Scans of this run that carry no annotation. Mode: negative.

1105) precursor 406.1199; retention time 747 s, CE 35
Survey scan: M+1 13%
strong (>30%): 343.2414
weak (<5%): 387.8127

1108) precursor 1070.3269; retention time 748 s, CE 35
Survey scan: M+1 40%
strong (>30%): 895.1677

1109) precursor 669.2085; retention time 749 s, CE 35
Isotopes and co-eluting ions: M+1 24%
strong (>30%): 503.2853
medium (5-30%): 299.1226 504.4385 568.4796

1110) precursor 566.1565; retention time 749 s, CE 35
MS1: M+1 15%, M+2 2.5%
strong (>30%): 504.1205 505.3681
medium (5-30%): 404.1271 405.3069 406.2826

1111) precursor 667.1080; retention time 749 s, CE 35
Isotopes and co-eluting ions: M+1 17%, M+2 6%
strong (>30%): 385.1047 531.2955 547.2375 637.5023

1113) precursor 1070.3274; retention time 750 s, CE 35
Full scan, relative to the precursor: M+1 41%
strong (>30%): 888.7195

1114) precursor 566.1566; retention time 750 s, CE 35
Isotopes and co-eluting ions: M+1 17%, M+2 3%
strong (>30%): 504.0832 505.2575
medium (5-30%): 405.2146 406.2465
weak (<5%): 322.9738 325.2957

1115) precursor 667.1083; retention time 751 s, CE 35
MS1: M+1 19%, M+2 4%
strong (>30%): 566.5049

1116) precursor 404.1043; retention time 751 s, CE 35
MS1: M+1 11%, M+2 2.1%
strong (>30%): 237.2654 305.0439 323.2787 341.3237
medium (5-30%): 276.0901 280.9093 359.6745 368.1136

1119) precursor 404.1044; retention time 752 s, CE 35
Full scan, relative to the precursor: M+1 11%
strong (>30%): 237.1055 238.1566 283.1396
medium (5-30%): 221.1138 221.9487 305.2842 368.2114

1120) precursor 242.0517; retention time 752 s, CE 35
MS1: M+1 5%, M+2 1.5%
strong (>30%): 195.9240
medium (5-30%): 164.0898 176.0269 214.1584

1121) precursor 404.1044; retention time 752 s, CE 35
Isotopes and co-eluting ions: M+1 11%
strong (>30%): 343.2049
weak (<5%): 165.1086 224.0405

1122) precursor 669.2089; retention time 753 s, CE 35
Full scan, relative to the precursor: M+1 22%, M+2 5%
strong (>30%): 283.0763

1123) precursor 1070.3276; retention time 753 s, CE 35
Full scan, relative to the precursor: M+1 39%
strong (>30%): 707.3937

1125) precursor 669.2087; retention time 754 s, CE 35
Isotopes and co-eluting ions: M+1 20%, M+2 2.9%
strong (>30%): 273.1696 504.6458

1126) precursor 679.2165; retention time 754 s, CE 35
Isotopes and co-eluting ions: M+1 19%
strong (>30%): 503.3540 636.1558
medium (5-30%): 415.3408 532.3580 576.2169 593.3248 619.5698 661.0276

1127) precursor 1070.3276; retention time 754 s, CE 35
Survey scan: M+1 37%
strong (>30%): 707.0802

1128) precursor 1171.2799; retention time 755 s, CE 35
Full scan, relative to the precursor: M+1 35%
strong (>30%): 520.0430

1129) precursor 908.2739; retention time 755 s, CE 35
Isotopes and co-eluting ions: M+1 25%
strong (>30%): 403.7027 484.0110 664.7582 732.2216 818.0852 877.0728
medium (5-30%): 864.1574

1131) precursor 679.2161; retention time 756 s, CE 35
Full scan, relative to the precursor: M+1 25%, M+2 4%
strong (>30%): 503.1139 636.3109
medium (5-30%): 454.0613 559.2663 576.1880 619.4182 635.6732
weak (<5%): 499.1480 533.2447 588.4583

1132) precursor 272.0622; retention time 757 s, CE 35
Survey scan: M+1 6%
strong (>30%): 88.9731 152.0095 199.8875 209.0173 255.2918
medium (5-30%): 170.9320 227.9505

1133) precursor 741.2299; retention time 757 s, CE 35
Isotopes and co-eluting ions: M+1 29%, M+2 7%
strong (>30%): 237.0499
weak (<5%): 218.9933 595.0557

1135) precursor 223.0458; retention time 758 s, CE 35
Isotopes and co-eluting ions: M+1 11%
strong (>30%): 205.0132
medium (5-30%): 125.0250
weak (<5%): 142.9198

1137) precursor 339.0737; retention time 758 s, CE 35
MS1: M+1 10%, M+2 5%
strong (>30%): 165.0426 191.0064
medium (5-30%): 128.9873 144.8904 172.9962 189.9751 231.0427 249.0672 321.1103
weak (<5%): 248.2214 259.0104 263.0448 303.0461

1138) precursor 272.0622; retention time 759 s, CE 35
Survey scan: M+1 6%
strong (>30%): 143.0938 209.1082
medium (5-30%): 88.8889 170.9092 227.9291 230.1752

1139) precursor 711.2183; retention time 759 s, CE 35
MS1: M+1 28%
strong (>30%): 206.9641
medium (5-30%): 503.4811
weak (<5%): 366.2297 366.8924 473.2664

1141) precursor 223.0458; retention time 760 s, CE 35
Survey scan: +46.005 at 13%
strong (>30%): 205.0271
medium (5-30%): 124.9734
weak (<5%): 142.9933 146.9805

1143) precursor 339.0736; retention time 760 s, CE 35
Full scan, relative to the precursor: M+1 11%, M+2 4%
strong (>30%): 164.9737 191.1256 249.1002
medium (5-30%): 128.9958 145.0579 172.9727 190.1230 231.1342 321.2352
weak (<5%): 147.0664 155.0343 247.0423 259.1775 263.0623

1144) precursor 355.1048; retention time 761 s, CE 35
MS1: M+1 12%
strong (>30%): 165.0613 207.0614
medium (5-30%): 129.0094 189.0864 265.1690 337.1793
weak (<5%): 147.0277 175.0573 206.2313 264.1429 336.3926

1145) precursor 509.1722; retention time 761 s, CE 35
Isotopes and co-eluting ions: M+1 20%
strong (>30%): 165.0291

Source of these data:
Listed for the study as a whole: Petroselinum crispum, blank sample
Acquired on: LTQ-FT (Thermo Fisher Scientific)
Sample: cultivar: Paramount; tissue: root; treatment: cultivation shelf grown
Title: LC-MS analysis of parsley
